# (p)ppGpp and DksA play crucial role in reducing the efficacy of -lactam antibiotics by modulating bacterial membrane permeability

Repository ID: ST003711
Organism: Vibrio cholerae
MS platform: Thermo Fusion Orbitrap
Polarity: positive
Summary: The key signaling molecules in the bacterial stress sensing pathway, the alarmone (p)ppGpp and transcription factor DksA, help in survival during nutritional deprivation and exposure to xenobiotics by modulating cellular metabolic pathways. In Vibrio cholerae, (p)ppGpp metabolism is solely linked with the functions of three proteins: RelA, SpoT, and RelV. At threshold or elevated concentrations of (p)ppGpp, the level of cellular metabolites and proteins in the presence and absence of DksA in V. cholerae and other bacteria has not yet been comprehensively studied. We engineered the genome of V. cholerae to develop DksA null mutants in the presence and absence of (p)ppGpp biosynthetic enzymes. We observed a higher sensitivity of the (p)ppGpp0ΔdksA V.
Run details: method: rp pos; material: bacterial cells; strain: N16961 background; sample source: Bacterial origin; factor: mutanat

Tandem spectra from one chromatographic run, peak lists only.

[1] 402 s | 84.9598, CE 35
56.9651 = 100%
76.4535 = 72%

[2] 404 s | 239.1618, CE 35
52.9137 = 32%
61.0225 = 26%
84.8789 = 28%
95.1200 = 27%
100.9900 = 27%
127.1124 = 28%
168.0961 = 25%
200.8765 = 28%
239.1625 = 100%

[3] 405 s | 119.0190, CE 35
69.0702 = 94%
72.0810 = 100%
86.9931 = 87%
91.0548 = 97%

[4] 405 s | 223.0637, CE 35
91.0576 = 28%
91.9120 = 25%
149.0240 = 60%
209.0126 = 100%
223.0648 = 54%

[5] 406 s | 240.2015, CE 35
50.0671 = 42%
53.8923 = 40%
55.0610 = 41%
60.9173 = 52%
72.0002 = 41%
94.0820 = 41%
240.2025 = 100%

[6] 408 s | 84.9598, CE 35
51.5651 = 91%
53.0400 = 88%
53.3416 = 100%
62.0115 = 81%
63.7528 = 90%

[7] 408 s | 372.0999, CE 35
73.0473 = 100%
74.0466 = 13%
74.0505 = 12%
91.0579 = 89%
92.0577 = 9%
92.0608 = 10%
129.0551 = 8%
268.9799 = 14%
269.9794 = 18%
282.0530 = 6%
285.0107 = 36%
286.0110 = 71%
355.0714 = 14%
356.0721 = 66%

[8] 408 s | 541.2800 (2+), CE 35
62.5341 = 19%
65.0061 = 19%
70.0656 = 22%
72.0811 = 72%
73.4260 = 19%
89.0564 = 19%
120.0814 = 100%
129.1027 = 21%
186.1245 = 26%
219.1502 = 76%
247.1447 = 37%
532.2767 = 19%
541.2828 = 36%
835.4214 = 21%

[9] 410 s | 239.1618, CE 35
57.0488 = 21%
81.0701 = 28%
183.1163 = 22%
239.1627 = 100%

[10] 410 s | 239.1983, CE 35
64.0868 = 7%
162.0994 = 7%
193.8921 = 9%
239.1990 = 100%

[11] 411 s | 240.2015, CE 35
70.5926 = 67%
71.6884 = 64%
78.2891 = 62%
80.1998 = 59%
84.5021 = 65%
144.6345 = 60%
173.5504 = 99%
173.5607 = 81%
199.8152 = 62%
240.2026 = 100%

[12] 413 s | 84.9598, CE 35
50.2073 = 79%
53.1894 = 77%
53.4893 = 100%
54.1645 = 73%
60.2179 = 82%
64.7743 = 75%

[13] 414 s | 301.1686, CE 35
56.9650 = 25%
65.0894 = 24%
84.9600 = 55%
215.1337 = 30%
260.2759 = 26%
301.1698 = 100%

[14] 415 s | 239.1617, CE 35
68.9183 = 26%
91.0578 = 38%
125.8457 = 25%
177.9980 = 29%
239.1625 = 100%

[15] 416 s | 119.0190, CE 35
63.0079 = 100%
72.9810 = 55%
84.0759 = 55%
91.0544 = 73%
95.0995 = 62%
105.0037 = 62%

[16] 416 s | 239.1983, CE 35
61.9230 = 6%
63.9841 = 7%
122.9120 = 5%
204.0661 = 5%
232.1742 = 7%
239.1989 = 100%

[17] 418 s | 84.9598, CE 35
58.8310 = 90%
61.3629 = 89%
63.2176 = 93%
74.7162 = 100%
78.3472 = 96%

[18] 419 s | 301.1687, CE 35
53.9783 = 27%
76.9851 = 24%
84.9601 = 48%
149.9733 = 31%
149.9902 = 28%
149.9998 = 32%
233.1423 = 26%
273.1740 = 45%
276.6989 = 25%
298.0864 = 27%
298.7826 = 26%
301.1696 = 100%

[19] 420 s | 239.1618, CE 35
57.0702 = 30%
79.9624 = 24%
126.0191 = 40%
131.9642 = 24%
239.1627 = 100%

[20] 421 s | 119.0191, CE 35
58.9229 = 64%
59.0494 = 61%
91.0460 = 65%
91.0549 = 100%

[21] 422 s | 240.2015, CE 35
59.8881 = 18%
60.9543 = 19%
76.0431 = 20%
127.0126 = 100%
240.2025 = 53%

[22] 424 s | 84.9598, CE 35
52.9318 = 95%
53.6808 = 100%
72.8076 = 93%

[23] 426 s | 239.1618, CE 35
52.9554 = 26%
53.0135 = 23%
95.0859 = 27%
120.0859 = 24%
161.1314 = 21%
175.8309 = 23%
225.9518 = 23%
239.1625 = 100%

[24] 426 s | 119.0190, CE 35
59.4672 = 84%
78.2408 = 86%
86.9931 = 100%
89.2114 = 92%
91.0546 = 92%

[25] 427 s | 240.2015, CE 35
54.0200 = 48%
59.2764 = 45%
83.3339 = 52%
122.7494 = 52%
123.7563 = 60%
129.2545 = 57%
173.5475 = 100%
183.1653 = 45%
219.6489 = 53%
240.2024 = 59%

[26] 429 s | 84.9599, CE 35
60.1402 = 100%
73.0071 = 85%
83.2130 = 85%

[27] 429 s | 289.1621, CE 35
57.0701 = 26%
59.0495 = 15%
166.9187 = 10%
215.8508 = 11%
235.2609 = 11%
254.0537 = 14%
257.7119 = 10%
289.1634 = 100%

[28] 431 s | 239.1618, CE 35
50.0064 = 21%
57.9855 = 17%
61.9238 = 17%
88.0930 = 17%
178.8695 = 17%
239.1627 = 100%

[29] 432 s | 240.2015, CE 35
70.9235 = 43%
77.1009 = 41%
104.9481 = 44%
113.0485 = 43%
211.0788 = 43%
240.2024 = 100%

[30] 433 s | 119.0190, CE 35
58.9097 = 65%
72.0811 = 100%
93.8744 = 71%
114.0857 = 69%

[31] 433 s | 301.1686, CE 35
56.9651 = 50%
84.9600 = 100%
149.9786 = 35%
149.9981 = 39%
177.8815 = 34%
233.1429 = 43%
250.0724 = 29%
301.1704 = 76%

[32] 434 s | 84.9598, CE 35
51.9370 = 87%
53.9274 = 91%
54.3619 = 85%
58.2884 = 82%
67.9525 = 100%
70.4480 = 95%

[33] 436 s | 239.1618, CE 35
57.0701 = 25%
63.0539 = 18%
74.9833 = 20%
81.0702 = 20%
146.0161 = 22%
150.8581 = 21%
170.0002 = 21%
239.1633 = 100%

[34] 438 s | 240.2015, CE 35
72.0990 = 32%
230.8232 = 34%
232.9662 = 35%
240.2025 = 100%

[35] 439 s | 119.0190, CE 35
58.9719 = 78%
69.0391 = 70%
72.0811 = 92%
91.0546 = 100%

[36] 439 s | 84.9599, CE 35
52.4630 = 94%
57.1057 = 86%
62.5763 = 98%
66.5387 = 99%
69.5885 = 100%
73.5050 = 92%

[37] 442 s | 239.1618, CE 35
55.9781 = 15%
59.0062 = 17%
95.0858 = 21%
239.1626 = 100%

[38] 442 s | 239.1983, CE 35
72.0393 = 7%
95.0859 = 10%
99.9408 = 8%
103.9620 = 8%
118.8337 = 7%
139.0782 = 7%
155.0223 = 9%
211.9491 = 7%
239.1989 = 100%

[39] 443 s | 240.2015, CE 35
51.1677 = 38%
58.7817 = 32%
60.9400 = 34%
75.3958 = 33%
77.6038 = 39%
82.1916 = 33%
89.3988 = 33%
90.1304 = 33%
106.2840 = 36%
142.4332 = 36%
163.4585 = 36%
173.5353 = 100%
178.9992 = 34%
240.2023 = 72%

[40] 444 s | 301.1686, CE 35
56.9650 = 26%
67.0565 = 23%
84.9600 = 78%
98.9741 = 25%
149.9925 = 43%
150.0024 = 26%
150.0110 = 28%
217.8318 = 24%
264.7495 = 33%
286.9324 = 31%
301.1699 = 100%

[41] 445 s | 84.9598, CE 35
50.1340 = 82%
58.8366 = 100%
64.4926 = 75%
64.8045 = 81%
69.5118 = 92%
69.9900 = 96%
69.9922 = 86%
73.3873 = 90%
75.6182 = 94%

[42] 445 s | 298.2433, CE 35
58.9646 = 9%
126.0665 = 8%
132.1126 = 10%
298.2447 = 100%

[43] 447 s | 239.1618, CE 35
57.0702 = 31%
67.0546 = 37%
70.0385 = 21%
75.9572 = 23%
77.0268 = 19%
89.0597 = 21%
119.0861 = 29%
161.1332 = 23%
162.8417 = 27%
163.8483 = 23%
174.9014 = 21%
183.0296 = 23%
200.8844 = 25%
239.1629 = 100%

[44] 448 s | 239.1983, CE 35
52.0005 = 8%
68.0471 = 9%
145.8699 = 7%
208.9419 = 9%
213.2463 = 10%
239.1992 = 100%

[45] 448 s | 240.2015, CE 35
58.9355 = 48%
113.0708 = 38%
148.0776 = 42%
165.8661 = 41%
202.2446 = 41%
240.2022 = 100%

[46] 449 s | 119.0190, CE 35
51.0924 = 59%
72.0813 = 64%
91.0546 = 100%
95.5213 = 69%
95.7316 = 68%
104.5178 = 65%
105.7047 = 66%
107.5505 = 68%

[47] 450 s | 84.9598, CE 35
58.9986 = 98%
62.0660 = 88%
69.9391 = 93%
74.9934 = 100%
83.0393 = 95%

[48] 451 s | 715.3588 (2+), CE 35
56.7367 = 20%
59.2137 = 21%
65.8168 = 22%
72.0811 = 54%
99.9031 = 27%
121.4114 = 21%
125.5682 = 22%
145.2219 = 23%
173.5472 = 45%
206.3113 = 23%
218.1372 = 21%
609.2933 = 24%
715.3615 = 100%
934.8105 = 21%

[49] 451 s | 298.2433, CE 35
105.0236 = 8%
149.9640 = 9%
149.9741 = 9%
149.9832 = 10%
156.0629 = 8%
201.1194 = 8%
236.2280 = 8%
267.0016 = 8%
298.2443 = 100%

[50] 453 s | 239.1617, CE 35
233.2240 = 17%
239.1625 = 100%

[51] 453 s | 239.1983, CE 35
91.0404 = 7%
171.0146 = 6%
207.1806 = 7%
220.9572 = 7%
239.1991 = 100%

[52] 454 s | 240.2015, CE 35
79.9318 = 35%
88.0242 = 38%
129.1587 = 36%
181.0478 = 100%
205.8586 = 42%
240.2019 = 64%

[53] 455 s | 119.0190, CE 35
69.0703 = 92%
72.0812 = 81%
80.0140 = 71%
90.0982 = 60%
91.0544 = 100%
106.8929 = 59%

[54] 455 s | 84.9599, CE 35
52.4174 = 85%
52.6737 = 100%
60.5908 = 95%

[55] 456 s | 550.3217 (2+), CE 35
72.0812 = 70%
86.0969 = 59%
147.1133 = 9%
173.5353 = 13%
185.1656 = 100%
186.1692 = 9%
213.1604 = 90%
301.1162 = 8%
312.2296 = 24%
550.3243 = 17%
560.3075 = 19%
675.3339 = 20%
788.4166 = 18%
887.4849 = 14%

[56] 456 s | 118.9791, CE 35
69.0701 = 100%
72.6587 = 74%
100.5658 = 80%
104.6003 = 97%

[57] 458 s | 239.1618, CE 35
50.0265 = 17%
66.0057 = 20%
117.0505 = 16%
141.1331 = 15%
239.1628 = 100%

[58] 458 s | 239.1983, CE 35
89.0603 = 7%
95.0857 = 8%
239.1988 = 100%

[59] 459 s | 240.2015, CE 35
54.8136 = 35%
55.6014 = 34%
102.1752 = 36%
116.0062 = 38%
120.1079 = 39%
173.5473 = 100%
240.2028 = 72%

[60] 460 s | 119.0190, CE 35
54.3316 = 61%
60.7030 = 64%
69.0701 = 73%
69.5083 = 61%
74.8996 = 58%
77.5308 = 69%
87.0806 = 100%
89.3415 = 57%

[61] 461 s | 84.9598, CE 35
63.5054 = 81%
64.7005 = 89%
73.4304 = 100%

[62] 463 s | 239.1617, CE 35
56.0454 = 26%
62.0152 = 19%
198.9456 = 21%
213.0033 = 22%
239.1627 = 100%

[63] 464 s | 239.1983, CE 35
55.9865 = 7%
81.0703 = 9%
95.0856 = 7%
99.8979 = 6%
119.9015 = 8%
239.1990 = 100%

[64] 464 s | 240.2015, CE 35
52.0775 = 31%
59.0819 = 32%
85.0140 = 36%
104.8750 = 38%
146.9716 = 37%
164.0352 = 35%
204.1725 = 32%
217.1114 = 38%
240.2024 = 100%

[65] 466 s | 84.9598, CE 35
51.5349 = 76%
53.8070 = 73%
55.2287 = 78%
58.6106 = 83%
61.1443 = 86%
61.1460 = 100%
63.6665 = 74%
65.0767 = 72%
67.0084 = 79%
69.7650 = 77%
76.8366 = 80%

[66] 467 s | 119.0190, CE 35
51.9184 = 87%
57.5634 = 78%
59.8088 = 100%
62.2742 = 82%
74.4686 = 94%
82.7885 = 93%

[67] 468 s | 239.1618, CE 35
60.9259 = 19%
67.9091 = 19%
77.0774 = 19%
81.0701 = 24%
101.0329 = 18%
111.1218 = 18%
239.1626 = 100%

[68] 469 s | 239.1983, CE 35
60.0401 = 9%
75.0875 = 8%
80.0543 = 8%
201.8524 = 10%
239.1992 = 100%

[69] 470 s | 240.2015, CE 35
62.0211 = 60%
89.0769 = 67%
98.1372 = 59%
116.8966 = 65%
127.9929 = 58%
144.0672 = 67%
155.1665 = 74%
220.0367 = 74%
240.2030 = 100%

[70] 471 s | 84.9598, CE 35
61.1405 = 77%
65.6682 = 100%
71.7382 = 90%

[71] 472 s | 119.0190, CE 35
50.2687 = 88%
52.1714 = 86%
54.3795 = 99%
67.4425 = 100%
80.4211 = 76%
84.9748 = 100%
89.2985 = 97%
100.1451 = 88%
106.2340 = 81%
106.6591 = 94%

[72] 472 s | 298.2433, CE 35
76.8967 = 8%
80.8712 = 7%
102.9416 = 8%
149.9777 = 7%
149.9947 = 9%
228.9284 = 8%
298.2447 = 100%

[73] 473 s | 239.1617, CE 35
145.8320 = 24%
179.8362 = 27%
239.1627 = 100%

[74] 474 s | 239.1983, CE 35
92.9184 = 6%
172.2139 = 6%
235.8754 = 6%
239.1991 = 100%

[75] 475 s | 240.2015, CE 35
69.9448 = 63%
69.9539 = 74%
77.9723 = 66%
240.2032 = 100%

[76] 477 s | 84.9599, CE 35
52.1237 = 92%
52.9886 = 99%
54.7510 = 89%
56.5079 = 100%
57.5552 = 100%
77.0083 = 92%

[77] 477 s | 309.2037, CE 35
50.2695 = 8%
60.7258 = 8%
69.3746 = 9%
80.9481 = 11%
97.6086 = 7%
173.5352 = 14%
309.2050 = 100%

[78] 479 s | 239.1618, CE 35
69.9925 = 15%
81.0702 = 24%
126.0141 = 17%
175.7961 = 16%
183.8529 = 18%
225.7828 = 18%
239.1631 = 100%

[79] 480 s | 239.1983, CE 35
100.8555 = 7%
100.8593 = 7%
150.9261 = 8%
183.9021 = 8%
203.2050 = 7%
239.1991 = 100%

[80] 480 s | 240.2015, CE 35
54.0368 = 58%
98.9683 = 52%
105.0338 = 60%
240.2018 = 100%

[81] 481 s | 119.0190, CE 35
69.0704 = 81%
89.1174 = 64%
91.0545 = 100%
93.1286 = 73%
115.1047 = 67%

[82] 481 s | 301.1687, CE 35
56.9650 = 51%
80.9481 = 39%
83.9683 = 36%
84.9600 = 76%
144.0099 = 30%
149.9650 = 39%
149.9952 = 35%
150.0038 = 49%
176.1523 = 37%
233.1438 = 35%
301.1699 = 100%

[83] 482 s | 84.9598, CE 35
57.3489 = 88%
58.3949 = 100%
62.9160 = 79%
74.5973 = 89%

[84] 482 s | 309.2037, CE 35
80.9481 = 21%
113.8894 = 10%
130.0956 = 9%
169.0394 = 10%
221.1518 = 12%
250.8130 = 10%
309.2044 = 100%

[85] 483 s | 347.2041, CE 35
80.9482 = 2%
178.9024 = 2%
338.3733 = 2%
347.2053 = 100%

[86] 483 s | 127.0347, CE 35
57.0700 = 30%
60.9868 = 34%
67.0545 = 71%
69.0702 = 63%
71.0129 = 27%
71.0495 = 34%
78.9974 = 49%
79.0546 = 45%
81.0702 = 75%
85.0650 = 43%
99.0037 = 52%
109.1015 = 97%
113.0193 = 100%
127.0350 = 37%

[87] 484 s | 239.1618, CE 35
57.0704 = 19%
67.9653 = 19%
81.0057 = 19%
86.0164 = 19%
136.8986 = 18%
145.8376 = 18%
181.1875 = 21%
239.1632 = 100%

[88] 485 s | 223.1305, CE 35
57.0701 = 42%
73.0470 = 49%
111.1122 = 40%
149.0237 = 95%
149.9728 = 39%
149.9811 = 66%
149.9989 = 50%
150.0088 = 46%
191.1048 = 61%
209.0121 = 100%
223.1319 = 88%

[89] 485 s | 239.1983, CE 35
50.9853 = 8%
95.0858 = 12%
143.1525 = 8%
179.0634 = 8%
207.8571 = 8%
239.1991 = 100%

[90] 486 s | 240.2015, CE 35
54.9158 = 41%
68.0496 = 40%
73.0498 = 42%
79.0584 = 39%
164.0241 = 38%
180.0663 = 100%
192.0209 = 43%
221.1640 = 46%
240.2033 = 74%

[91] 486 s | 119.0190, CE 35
50.9979 = 54%
56.0262 = 62%
69.0702 = 100%
75.9007 = 52%
101.0995 = 54%
105.8869 = 53%
